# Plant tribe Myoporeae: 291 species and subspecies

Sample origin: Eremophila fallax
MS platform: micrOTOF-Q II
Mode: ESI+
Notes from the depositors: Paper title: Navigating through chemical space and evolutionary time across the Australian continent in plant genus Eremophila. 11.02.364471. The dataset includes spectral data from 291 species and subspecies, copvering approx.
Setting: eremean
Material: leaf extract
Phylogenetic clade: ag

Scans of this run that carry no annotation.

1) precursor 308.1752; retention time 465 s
masses = { 83.049, 84.051, 148.088, 152.072, 168.100, 182.139, 190.123, 192.100, 208.132, 210.113, 211.110 };
heights = { 100, 4, 4, 5, 10, 4, 7, 17, 9, 45, 5 };

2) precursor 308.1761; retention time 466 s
masses = { 83.049, 126.052, 150.091, 152.069, 168.103, 174.088, 192.100, 208.129, 210.112, 211.118 };
heights = { 100, 6, 7, 14, 10, 5, 24, 10, 69, 6 };

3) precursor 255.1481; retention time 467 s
masses = { 79.053, 81.068, 83.049, 84.051, 97.064, 99.081, 139.073, 157.084 };
heights = { 11, 13, 100, 6, 6, 17, 10, 6 };

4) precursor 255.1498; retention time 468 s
masses = { 77.042, 79.053, 81.035, 81.068, 83.049, 84.049, 93.070, 97.064, 99.079, 109.102, 111.088, 139.074, 157.087 };
heights = { 6, 17, 8, 14, 100, 5, 8, 8, 27, 6, 6, 19, 17 };

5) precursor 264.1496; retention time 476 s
masses = { 81.067, 83.048, 108.048, 124.076, 125.080, 138.085, 148.075, 149.099, 166.085, 167.094 };
heights = { 6, 100, 7, 27, 6, 6, 31, 7, 57, 6 };

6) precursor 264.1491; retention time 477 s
masses = { 81.066, 83.049, 84.050, 108.044, 124.076, 138.091, 148.076, 164.109, 166.087, 167.089, 168.120 };
heights = { 10, 100, 11, 15, 23, 6, 45, 7, 57, 9, 5 };

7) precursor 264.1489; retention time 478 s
masses = { 81.073, 82.027, 83.049, 84.049, 93.068, 108.043, 124.078, 125.079, 133.052, 138.091, 148.075, 149.077, 151.060, 164.109, 166.087, 166.178, 167.091 };
heights = { 6, 10, 100, 8, 4, 15, 67, 14, 4, 11, 50, 9, 5, 6, 72, 4, 7 };

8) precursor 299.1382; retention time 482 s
masses = { 71.016, 83.049, 84.050, 85.065, 97.065, 109.059, 113.059, 137.058, 141.053, 165.052, 183.064, 201.077 };
heights = { 5, 100, 5, 16, 9, 5, 11, 5, 30, 21, 22, 10 };

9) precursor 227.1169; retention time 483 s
masses = { 83.050, 101.060, 129.054 };
heights = { 100, 27, 10 };

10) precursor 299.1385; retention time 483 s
masses = { 83.049, 84.051, 85.064, 95.051, 97.064, 109.065, 113.058, 123.045, 127.037, 137.057, 141.054, 165.055, 183.064, 184.070, 201.073 };
heights = { 100, 7, 18, 5, 13, 6, 13, 12, 7, 5, 36, 15, 24, 4, 6 };

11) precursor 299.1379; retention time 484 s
masses = { 83.049, 84.052, 85.065, 97.063, 109.068, 113.060, 123.043, 127.036, 131.029, 137.058, 141.055, 155.072, 165.053, 183.065, 201.076 };
heights = { 100, 4, 15, 13, 5, 14, 6, 4, 4, 7, 29, 5, 13, 22, 6 };

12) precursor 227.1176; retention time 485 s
masses = { 83.049, 84.050, 101.059, 129.055 };
heights = { 100, 4, 29, 13 };

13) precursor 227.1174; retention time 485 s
masses = { 83.049, 84.051, 101.060, 129.056 };
heights = { 100, 7, 26, 10 };

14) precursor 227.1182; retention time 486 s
masses = { 83.049, 84.051, 101.060, 129.055 };
heights = { 100, 5, 25, 14 };

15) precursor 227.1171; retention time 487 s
masses = { 83.049, 84.053, 101.060, 129.054 };
heights = { 100, 5, 34, 12 };

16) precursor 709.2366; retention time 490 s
masses = { 137.059, 175.091, 207.066, 279.123, 311.131, 312.132, 323.143, 351.110, 369.124, 434.758 };
heights = { 25, 9, 100, 5, 24, 6, 8, 11, 13, 6 };

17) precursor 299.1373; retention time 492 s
masses = { 83.049, 84.052, 85.063, 87.010, 97.063, 109.067, 113.062, 115.077, 123.044, 125.022, 127.039, 137.060, 141.055, 142.056, 155.069, 165.056, 166.062, 183.067, 201.074 };
heights = { 100, 4, 15, 4, 11, 6, 25, 7, 9, 5, 8, 8, 21, 4, 14, 16, 5, 17, 12 };

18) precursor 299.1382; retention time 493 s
masses = { 83.049, 84.052, 85.064, 97.066, 113.023, 113.060, 123.046, 137.059, 141.056, 142.057, 155.071, 165.052, 183.069, 201.076 };
heights = { 100, 5, 21, 6, 4, 11, 5, 6, 22, 4, 12, 8, 16, 9 };

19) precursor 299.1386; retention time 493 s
masses = { 83.050, 85.066, 97.064, 113.060, 115.076, 123.045, 141.053, 155.067, 165.054, 183.066, 201.075 };
heights = { 100, 12, 8, 18, 5, 8, 22, 5, 8, 14, 5 };

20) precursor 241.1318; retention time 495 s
masses = { 79.053, 81.072, 83.049, 84.069, 97.064, 125.060, 143.069 };
heights = { 6, 8, 100, 5, 20, 13, 28 };

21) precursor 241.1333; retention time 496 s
masses = { 79.054, 83.050, 84.053, 97.064, 125.058, 143.071 };
heights = { 4, 100, 5, 18, 22, 44 };

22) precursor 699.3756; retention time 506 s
masses = { 81.074, 83.048, 177.055, 181.118, 252.123, 299.190, 314.186, 332.190, 333.197, 350.195, 351.204, 613.528 };
heights = { 5, 12, 12, 20, 10, 5, 5, 5, 5, 100, 20, 5 };

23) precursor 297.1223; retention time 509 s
masses = { 83.049, 84.054, 93.033, 101.061, 121.027, 139.042, 181.049, 199.059 };
heights = { 100, 4, 9, 5, 27, 9, 16, 17 };

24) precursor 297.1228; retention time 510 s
masses = { 83.049, 84.051, 93.035, 121.029, 139.040, 153.052, 181.046, 199.060 };
heights = { 100, 4, 9, 26, 12, 4, 15, 12 };

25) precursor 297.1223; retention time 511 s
masses = { 83.049, 84.054, 93.035, 121.029, 139.037, 181.050, 199.058 };
heights = { 100, 5, 7, 25, 13, 18, 19 };

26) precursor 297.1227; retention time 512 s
masses = { 83.049, 84.053, 93.033, 111.042, 121.028, 139.040, 181.049, 199.060 };
heights = { 100, 5, 8, 4, 27, 11, 19, 13 };

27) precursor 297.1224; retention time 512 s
masses = { 83.049, 84.052, 93.033, 121.028, 139.040, 181.049, 199.061 };
heights = { 100, 5, 7, 21, 9, 14, 15 };

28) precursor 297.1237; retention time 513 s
masses = { 83.050, 84.052, 93.034, 121.028, 139.039, 181.050, 199.061 };
heights = { 100, 6, 7, 27, 11, 23, 16 };

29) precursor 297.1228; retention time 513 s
masses = { 83.049, 84.052, 93.034, 121.028, 139.039, 181.050, 199.062 };
heights = { 100, 6, 7, 22, 11, 18, 10 };

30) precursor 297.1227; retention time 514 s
masses = { 83.049, 84.052, 93.034, 121.029, 139.039, 181.049, 199.057 };
heights = { 100, 6, 8, 26, 12, 17, 14 };
